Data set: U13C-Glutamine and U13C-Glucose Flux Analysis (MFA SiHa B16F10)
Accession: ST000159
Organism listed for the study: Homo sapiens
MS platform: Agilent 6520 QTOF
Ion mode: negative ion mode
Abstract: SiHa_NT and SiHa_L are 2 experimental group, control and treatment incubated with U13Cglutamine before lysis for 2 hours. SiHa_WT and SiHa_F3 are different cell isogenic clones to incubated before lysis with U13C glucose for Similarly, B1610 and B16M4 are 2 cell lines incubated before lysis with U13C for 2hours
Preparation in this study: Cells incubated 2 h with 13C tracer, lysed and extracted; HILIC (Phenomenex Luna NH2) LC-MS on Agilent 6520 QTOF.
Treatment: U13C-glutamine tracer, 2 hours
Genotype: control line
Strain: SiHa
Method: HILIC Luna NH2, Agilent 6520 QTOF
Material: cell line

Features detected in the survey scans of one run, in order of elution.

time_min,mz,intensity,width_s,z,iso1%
20.14,177.038,1.2e3,14,-,-
20.14,251.963,1.1e3,4,-,-
20.15,134.970,1.3e3,14,-,-
20.15,501.836,1.1e3,7,-,-
20.15,196.991,1.1e3,15,-,-
20.17,559.880,1.4e3,22,-,-
20.17,382.548,1.2e3,11,-,-
20.19,311.095,2.2e3,16,-,-
20.19,320.062,1.3e3,31,-,-
20.19,302.051,1.1e3,18,-,-
20.19,514.944,1.1e3,25,-,-
20.20,275.883,1.3e3,15,-,-
20.20,273.015,9.8e2,14,-,-
20.22,350.865,2.1e3,5,-,-
20.22,264.007,1.8e3,16,-,-
20.22,271.099,1.2e3,13,-,-
20.22,168.963,1.0e3,25,-,-
20.24,523.928,3.1e3,22,-,-
20.24,191.020,1.7e3,80,-,-
20.24,295.890,1.2e3,21,-,-
20.24,512.934,1.1e3,14,-,-
20.25,583.927,1.7e3,6,-,-
20.25,441.875,1.6e3,15,-,-
20.25,339.905,1.6e3,9,-,-
20.25,493.946,1.1e3,19,-,-
20.27,176.931,2.1e3,11,-,-
20.27,272.092,2.1e3,6,-,-
20.27,157.123,1.0e3,39,-,-
20.29,503.981,2.6e3,5,-,-
20.29,693.727,2.2e3,22,2,75
20.29,596.827,2.1e3,37,-,-
20.29,526.926,1.8e3,23,-,-
20.29,543.416,1.6e3,12,-,-
20.29,638.882,1.1e3,19,-,-
20.29,529.964,1.0e3,7,-,-
20.29,210.993,1.0e3,8,-,-
20.30,871.803,1.5e3,24,2,64
20.30,382.550,1.4e3,20,-,-
20.30,563.920,9.9e2,11,-,-
20.30,717.901,9.9e2,9,-,-
20.32,564.921,1.8e3,24,-,-
20.32,384.985,1.7e3,28,-,-
20.32,643.202,1.3e3,21,2,61
20.32,620.889,1.1e3,14,-,-
20.34,403.556,2.1e3,22,-,-
20.34,525.942,1.6e3,16,-,-
20.34,330.995,1.6e3,44,-,-
20.34,516.452,1.2e3,12,-,-
20.34,271.096,1.1e3,10,-,-
20.34,372.961,1.0e3,13,-,-
20.34,235.919,1.0e3,30,-,-
20.34,340.899,9.9e2,25,-,-
20.35,338.982,2.3e3,23,-,-
20.35,880.023,1.4e3,82,-,-
20.35,254.902,1.4e3,8,3,74
20.35,428.022,1.4e3,6,-,-
20.35,356.848,1.2e3,33,-,-
20.35,177.038,1.1e3,5,-,-
20.35,562.895,1.1e3,23,-,-
20.35,560.935,9.9e2,16,-,-
20.37,505.459,2.5e3,23,-,-
20.37,406.004,2.1e3,23,-,-
20.37,622.835,1.3e3,14,-,-
20.37,251.963,1.3e3,19,-,-
20.37,623.932,1.3e3,10,-,-
20.37,265.007,1.2e3,29,-,-
20.37,532.430,1.1e3,11,-,-
20.37,512.942,1.0e3,13,-,-
20.37,290.963,1.0e3,18,-,-
20.37,563.417,1.0e3,23,-,-
20.39,524.438,2.4e3,21,1,40
20.39,264.003,1.8e3,15,-,-
20.39,871.303,1.8e3,22,-,-
20.39,535.432,1.4e3,16,-,-
20.39,606.068,1.1e3,32,-,-
20.39,462.960,1.0e3,16,-,-
20.40,392.903,2.2e3,39,-,-
20.40,543.424,1.6e3,6,-,-
20.40,533.814,1.5e3,18,-,-
20.40,441.945,1.1e3,17,-,-
20.42,276.879,2.3e3,65,-,-
20.42,273.882,2.0e3,71,-,-
20.42,517.472,1.8e3,26,-,-
20.42,605.916,1.4e3,10,-,-
20.42,449.285,1.3e3,15,-,-
20.42,536.937,1.3e3,8,-,-
20.42,444.953,1.2e3,30,-,-
20.42,198.956,1.0e3,13,-,-
20.44,380.908,2.9e3,38,-,-
20.44,582.898,2.4e3,34,-,-
20.44,176.979,1.9e3,20,-,-
20.44,411.061,1.1e3,18,-,-
20.44,508.991,1.1e3,21,-,-
20.45,308.076,2.8e3,139,-,-
20.45,347.057,1.6e3,31,-,-
20.45,254.958,1.4e3,28,-,-
20.45,645.912,1.1e3,27,-,-
20.47,661.913,3.3e3,34,-,-
20.47,566.939,3.1e3,34,-,-
20.47,549.948,2.9e3,38,-,-
